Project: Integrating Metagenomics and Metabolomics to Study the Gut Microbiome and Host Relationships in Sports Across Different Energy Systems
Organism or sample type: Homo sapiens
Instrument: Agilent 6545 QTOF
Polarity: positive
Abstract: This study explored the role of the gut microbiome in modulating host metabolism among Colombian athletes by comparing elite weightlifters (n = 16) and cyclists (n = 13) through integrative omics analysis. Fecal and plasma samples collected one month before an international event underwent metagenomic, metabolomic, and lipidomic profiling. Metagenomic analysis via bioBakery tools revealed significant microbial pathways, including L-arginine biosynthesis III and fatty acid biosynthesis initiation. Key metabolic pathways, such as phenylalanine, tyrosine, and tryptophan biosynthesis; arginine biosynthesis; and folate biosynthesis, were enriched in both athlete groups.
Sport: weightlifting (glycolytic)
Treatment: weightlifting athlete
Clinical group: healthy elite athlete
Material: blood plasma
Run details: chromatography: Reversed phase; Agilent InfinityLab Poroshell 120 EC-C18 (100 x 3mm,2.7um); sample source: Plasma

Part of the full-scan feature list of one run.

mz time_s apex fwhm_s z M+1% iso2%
174.008 96 1.4e3 17 - - -
100.957 97 1.8e3 11 - - -
220.118 99 2.1e3 7 - - -
116.974 99 1.3e3 54 - - -
181.072 100 4.2e3 9 - - -
138.066 101 1.4e3 7 - - -
88.932 104 7.2e3 91 - - -
160.074 105 5.2e3 28 - - -
384.115 105 2.1e3 7 - - -
180.088 106 5.0e3 8 1 12 -
924.015 106 4.0e3 460 - - -
88.952 109 1.6e3 16 - - -
117.935 109 1.6e3 8 - - -
86.937 110 1.3e3 6 - - -
232.155 112 7.4e3 7 1 17 -
100.112 113 1.2e3 10 - - -
99.959 114 1.3e3 103 - - -
121.028 114 1.3e3 8 - - -
118.942 120 1.9e3 6 - - -
135.044 121 4.6e3 101 - - -
98.060 121 3.2e3 6 - - -
89.940 121 2.9e3 79 - - -
143.118 121 1.2e3 5 - - -
232.155 122 5.2e3 7 1 19 -
55.935 123 3.3e3 63 - - -
77.941 123 1.5e3 8 - - -
293.116 127 1.8e3 9 - - -
195.113 130 6.7e3 7 1 15 -
72.954 130 2.2e3 526 - - -
119.049 130 1.4e3 5 - - -
161.039 130 1.3e3 9 - - -
99.967 132 1.3e3 404 - - -
106.992 133 2.8e3 64 - - -
121.072 133 1.4e3 210 - - -
101.940 133 1.3e3 8 - - -
132.077 136 1.6e3 4 - - -
99.092 136 1.3e3 5 - - -
90.948 138 8.8e3 201 - - -
353.267 138 1.2e3 40 - - -
105.935 139 4.8e3 60 - - -
181.072 141 3.3e3 5 - - -
114.091 141 3.1e3 5 - - -
79.006 141 1.4e3 69 - - -
124.050 142 2.6e3 5 - - -
959.965 143 1.5e3 21 - - -
72.946 144 2.6e3 122 - - -
189.089 147 7.1e3 7 - - -
127.054 147 4.5e3 5 - - -
158.084 147 2.3e3 6 - - -
140.049 147 2.2e3 5 - - -
145.106 147 2.2e3 4 - - -
128.050 147 1.8e3 7 - - -
667.193 147 1.7e3 4 - - -
133.070 147 1.4e3 7 - - -
227.080 147 1.4e3 7 - - -
102.047 147 1.3e3 3 - - -
103.054 148 6.5e3 4 1 15 -
189.100 148 6.3e3 5 - - -
116.049 148 6.3e3 5 - - -
463.106 148 4.7e3 4 1 34 -
550.099 148 3.8e3 6 1 30 -
105.070 148 3.4e3 5 - - -
141.057 148 3.2e3 5 - - -
157.076 148 3.0e3 5 - - -
147.087 148 2.7e3 5 - - -
77.039 148 2.6e3 7 - - -
754.190 148 2.6e3 4 - - -
409.187 148 2.4e3 4 - - -
637.234 148 2.3e3 4 - - -
128.059 148 1.5e3 5 - - -
116.070 148 1.4e3 8 - - -
133.095 148 1.3e3 4 - - -
243.051 149 1.6e3 9 - - -
87.924 152 1.4e3 36 - - -
73.945 153 6.2e3 122 - - -
959.964 154 1.6e3 23 - - -
71.940 158 2.9e3 77 - - -
106.942 158 2.8e3 17 - - -
261.145 159 1.9e3 6 - - -
132.102 160 2.0e3 6 - - -
97.008 161 2.0e3 21 - - -
97.953 161 1.8e3 11 - - -
222.113 162 1.8e3 31 - - -
86.060 163 1.2e3 10 - - -
157.044 165 1.2e3 5 - - -
275.049 166 1.5e3 5 - - -
98.951 166 1.3e3 11 - - -
162.055 166 1.2e3 6 - - -
102.092 168 3.3e3 17 - - -
85.945 168 2.1e3 48 - - -
302.197 168 1.7e3 19 - - -
91.955 168 1.3e3 12 - - -
485.358 169 1.6e3 36 1 51 -
244.154 170 3.3e3 4 - - -
96.938 171 1.5e3 4 - - -
79.006 172 1.3e3 43 - - -
132.045 174 1.8e3 4 - - -
60.987 175 7.1e3 220 - - -
142.065 176 2.6e3 4 - - -
247.145 177 7.3e3 5 1 11 -
143.073 177 5.6e3 4 - - -
170.060 177 4.3e3 4 - - -
117.057 177 3.0e3 4 - - -
115.055 177 1.9e3 6 - - -
117.070 177 1.4e3 5 - - -
102.055 177 1.2e3 4 - - -
99.959 178 1.5e3 25 - - -
166.086 181 1.2e3 4 - - -
120.081 182 3.2e3 5 - - -
197.129 182 3.1e3 5 - - -
246.170 186 6.3e3 5 - - -
158.987 186 1.4e3 4 - - -
67.999 186 1.2e3 6 - - -
128.951 187 1.3e3 9 - - -
86.060 187 1.3e3 6 - - -
56.942 188 1.4e3 6 - - -
190.090 188 1.3e3 5 - - -
187.097 193 5.6e3 4 - - -
144.102 193 2.1e3 4 - - -
85.029 193 1.9e3 4 - - -
302.196 193 1.6e3 7 - - -
105.045 194 2.7e3 5 - - -
123.117 194 1.9e3 10 - - -
95.049 194 1.6e3 6 - - -
102.091 195 2.6e3 14 - - -
122.054 195 1.9e3 4 - - -
102.947 195 1.4e3 5 - - -
202.108 197 3.9e3 9 - - -
93.984 198 2.6e3 25 - - -
316.212 198 1.3e3 11 - - -
136.076 199 2.3e3 6 - - -
265.118 200 2.9e3 4 - - -
303.074 200 2.7e3 4 - - -
147.076 200 2.0e3 4 - - -
129.066 200 1.7e3 4 - - -
84.045 200 1.4e3 4 - - -
327.201 203 1.5e3 7 - - -
959.965 205 1.2e3 29 - - -
116.975 207 1.5e3 9 - - -
174.185 208 1.7e3 34 - - -
114.128 212 3.5e3 4 - - -
99.958 213 1.5e3 106 - - -
98.951 214 1.3e3 26 - - -
599.391 215 1.6e3 5 1 51 -
100.956 215 1.5e3 14 - - -
146.060 217 4.4e3 4 - - -
118.065 217 1.9e3 5 - - -
128.050 217 1.6e3 4 - - -
73.937 217 1.4e3 24 - - -
340.260 217 1.4e3 21 - - -
102.947 219 1.6e3 5 - - -
280.154 220 4.0e3 4 - - -
371.228 220 2.5e3 6 - - -
388.253 220 2.0e3 5 - - -
685.391 221 1.5e3 6 1 50 -
123.116 228 1.4e3 11 - - -
599.390 229 4.0e3 5 1 41 -
84.938 230 1.5e3 31 - - -
160.073 230 1.2e3 9 - - -
156.974 232 1.3e3 14 - - -
106.992 233 2.9e3 18 - - -
118.098 233 1.3e3 103 - - -
432.280 235 4.0e3 5 1 33 -
415.254 235 1.8e3 5 - - -
212.118 236 2.4e3 7 - - -
211.145 236 2.3e3 6 - - -
173.107 236 1.9e3 13 - - -
77.941 237 1.4e3 10 - - -
114.091 243 1.5e3 9 - - -
156.138 244 3.9e3 4 - - -
72.946 247 2.2e3 68 - - -
476.307 248 5.2e3 4 1 34 -
82.946 248 1.2e3 9 - - -
120.081 249 2.8e3 4 - - -
459.281 249 2.0e3 4 - - -
123.117 249 1.4e3 7 - - -
699.407 252 5.2e3 6 1 57 15
97.953 252 1.7e3 19 - - -
70.942 253 3.3e3 4 - - -
350.207 253 2.5e3 4 - - -
453.344 254 7.0e3 5 1 30 -
733.330 255 1.9e3 4 - - -
180.021 256 2.0e3 4 - - -
520.333 260 8.1e3 4 - - -
503.306 260 2.1e3 3 - - -
77.941 261 1.4e3 10 - - -
84.937 264 1.4e3 22 - - -
260.186 267 8.2e3 4 - - -
120.081 267 1.5e3 7 - - -
564.359 270 6.9e3 4 - - -
547.332 270 1.5e3 4 - - -
93.984 271 1.8e3 22 - - -
146.060 271 1.5e3 4 - - -
460.276 273 2.1e3 6 - - -
225.132 274 1.2e3 18 - - -
272.186 276 2.8e3 4 - - -
118.065 276 1.6e3 7 - - -
130.065 277 5.2e3 4 - - -
284.186 278 2.1e3 3 - - -
98.983 279 1.3e3 11 - - -
608.386 280 4.5e3 4 - - -
566.427 281 6.0e3 6 1 43 -
304.212 283 4.1e3 6 - - -
239.092 283 3.6e3 5 - - -
193.086 283 2.6e3 4 - - -
179.070 283 1.9e3 5 - - -
67.998 283 1.4e3 12 - - -
222.113 285 1.6e3 29 - - -
156.975 285 1.3e3 18 - - -
504.301 286 3.0e3 4 - - -
151.024 288 3.1e3 4 - - -
149.045 288 2.1e3 4 - - -
304.155 289 1.4e3 8 - - -
77.039 291 1.6e3 19 - - -
73.938 292 1.4e3 9 - - -
128.950 296 1.3e3 8 - - -
548.328 297 3.3e3 4 - - -
102.013 298 1.3e3 34 - - -
103.054 299 1.2e3 6 - - -
135.080 300 1.5e3 4 - - -
77.941 300 1.3e3 22 - - -
679.513 301 5.1e3 4 - - -
114.091 301 1.3e3 4 - - -
75.974 302 1.3e3 7 - - -
592.354 307 4.3e3 4 - - -
97.008 307 2.4e3 17 - - -
118.943 307 1.2e3 13 - - -
444.244 308 2.1e3 4 - - -
353.267 309 1.2e3 26 - - -
396.801 315 1.7e3 4 - - -
792.597 315 1.5e3 4 1 63 -
636.381 316 5.9e3 4 1 19 -
96.937 316 1.3e3 11 - - -
103.054 317 1.2e3 7 - - -
488.270 321 3.0e3 4 - - -
680.407 323 3.1e3 4 1 43 -
601.266 323 1.9e3 4 1 38 -
194.118 325 4.3e3 235 - - -
144.102 326 1.2e3 5 - - -
227.128 327 4.5e3 5 - - -
532.297 332 3.9e3 4 - - -
299.140 332 3.4e3 5 - - -
300.147 332 3.1e3 4 - - -
285.123 332 2.7e3 3 - - -
584.263 332 2.0e3 4 - - -
583.256 332 1.3e3 4 - - -
87.924 333 1.3e3 4 - - -
133.065 333 1.3e3 15 - - -
121.072 334 1.4e3 17 - - -
73.938 334 1.3e3 11 - - -
76.943 334 1.2e3 8 - - -
85.945 337 1.9e3 22 - - -
72.946 339 2.2e3 104 - - -
100.957 340 1.2e3 33 - - -
576.322 341 4.5e3 5 1 38 -
117.935 344 1.5e3 19 - - -
102.092 344 1.4e3 12 - - -
330.228 348 1.4e3 5 - - -
620.349 350 5.5e3 4 1 29 -
106.992 352 3.0e3 17 - - -
130.065 353 1.8e3 3 - - -
77.039 353 1.6e3 8 - - -
331.206 357 2.5e3 4 - - -
664.376 358 4.0e3 4 1 44 -
416.353 361 3.3e3 4 - - -
300.218 361 1.3e3 4 - - -
121.072 361 1.2e3 24 - - -
118.097 365 1.3e3 50 - - -
97.952 366 1.7e3 4 - - -
99.958 370 1.4e3 46 - - -
130.065 372 5.4e3 4 - - -
273.221 372 3.0e3 7 - - -
165.054 372 1.3e3 5 - - -
255.212 373 2.3e3 4 - - -
105.070 373 1.5e3 22 - - -
75.974 373 1.4e3 11 - - -
615.246 373 1.4e3 4 - - -
122.054 376 1.2e3 16 - - -
119.088 377 1.3e3 15 - - -
327.197 378 3.2e3 3 - - -
207.174 378 1.7e3 8 - - -
269.191 378 1.4e3 4 - - -
121.065 379 4.1e3 12 - - -
147.116 379 1.6e3 6 - - -
309.184 379 1.5e3 4 - - -
135.117 379 1.3e3 8 - - -
116.973 380 1.4e3 15 - - -
332.244 381 7.2e3 4 1 25 -
255.211 381 2.7e3 4 - - -
361.201 382 6.8e3 4 - - -
93.984 383 2.2e3 17 - - -
300.217 383 1.2e3 6 - - -
310.201 384 3.9e3 4 - - -
332.244 387 3.5e3 5 - - -
165.091 391 5.3e3 4 - - -
193.086 391 2.7e3 5 - - -
135.081 392 1.3e3 7 - - -
312.217 394 2.1e3 6 - - -
128.950 396 1.5e3 10 - - -
302.233 400 4.9e3 5 - - -
221.190 400 3.0e3 8 - - -
67.998 401 1.6e3 4 - - -
128.950 401 1.4e3 5 - - -
312.217 404 2.5e3 5 - - -
77.039 409 1.4e3 13 - - -
299.110 410 2.5e3 6 - - -
157.050 410 2.5e3 5 - - -
118.097 410 1.2e3 21 - - -
85.945 411 1.9e3 5 - - -
312.217 412 1.8e3 4 - - -
102.947 412 1.7e3 4 - - -
270.280 414 1.9e3 6 - - -
156.974 417 1.4e3 14 - - -
97.952 418 1.3e3 5 - - -
209.154 419 1.3e3 4 - - -
253.196 420 6.4e3 3 - - -
464.119 420 2.5e3 4 - - -
423.092 420 1.7e3 3 - - -
466.118 420 1.5e3 6 - - -
121.101 420 1.2e3 8 - - -
233.110 421 1.4e3 4 - - -
72.946 424 1.8e3 48 - - -
89.940 426 2.8e3 7 - - -
128.951 428 1.5e3 9 - - -
355.263 429 1.6e3 3 - - -
114.091 429 1.3e3 9 - - -
198.186 431 5.0e3 4 - - -
226.181 431 4.1e3 3 - - -
266.174 431 1.8e3 5 - - -
151.075 432 2.2e3 5 - - -
95.086 432 1.2e3 11 - - -
112.099 432 1.2e3 8 - - -
358.259 433 2.5e3 5 1 26 -
163.148 435 1.5e3 5 - - -
294.167 436 1.9e3 4 - - -
347.223 437 2.6e3 4 - - -
338.232 437 1.8e3 4 - - -
283.243 438 4.1e3 4 - - -
346.009 440 2.4e3 10 - - -
219.174 440 1.5e3 9 - - -
102.054 440 1.3e3 14 - - -
105.033 441 1.7e3 8 - - -
358.260 442 2.1e3 5 - - -
221.190 444 1.5e3 5 - - -
777.693 445 2.9e3 4 - - -
255.211 448 1.7e3 5 - - -
385.311 448 1.5e3 4 - - -
140.068 448 1.2e3 16 - - -
246.153 450 2.8e3 9 - - -
414.300 451 2.9e3 5 1 36 -
181.087 452 5.5e3 4 - - -
830.201 452 4.6e3 10 - - -
804.934 452 4.1e3 8 - - -
919.637 452 2.8e3 7 - - -
512.269 452 2.3e3 5 1 32 -
948.225 453 8.7e3 13 - - -
737.510 453 8.3e3 11 - - -
947.938 453 7.6e3 11 1 21 -
829.448 453 5.0e3 11 1 40 -
947.794 453 3.9e3 11 - - -
737.400 453 3.9e3 10 1 22 -
804.810 453 2.7e3 9 2 75 -
1072.913 453 1.9e3 11 2 69 -
715.613 453 1.4e3 7 - - -
316.249 453 1.4e3 4 - - -
920.358 453 1.3e3 7 - - -
664.365 453 1.3e3 8 - - -
948.511 454 6.5e3 10 - - -
737.957 454 6.1e3 8 - - -
947.799 454 4.2e3 7 - - -
738.069 454 4.0e3 8 - - -
664.062 454 3.7e3 9 - - -
920.068 454 3.3e3 11 - - -
663.863 454 3.2e3 9 - - -
663.963 454 3.1e3 7 - - -
805.186 454 3.1e3 12 - - -
257.227 454 3.1e3 4 - - -
738.178 454 2.3e3 10 - - -
715.723 454 2.1e3 6 - - -
920.210 454 1.8e3 10 - - -
715.500 454 1.7e3 6 - - -
1073.243 454 1.6e3 10 - - -
947.998 454 1.4e3 11 - - -
644.154 454 1.3e3 8 - - -
72.986 454 1.2e3 6 - - -
948.368 455 8.6e3 12 - - -
948.653 455 4.2e3 10 - - -
299.139 455 4.0e3 4 - - -
919.778 455 3.8e3 9 - - -
568.244 455 3.7e3 4 - - -
805.061 455 3.3e3 11 - - -
584.262 455 2.7e3 4 - - -
830.325 455 2.6e3 12 - - -
664.162 455 2.5e3 8 - - -
919.495 455 2.4e3 8 1 25 -
829.322 455 2.2e3 9 - - -
830.003 455 1.7e3 13 - - -
737.845 456 7.9e3 9 - - -
919.923 456 3.3e3 12 - - -
583.255 456 2.2e3 4 - - -
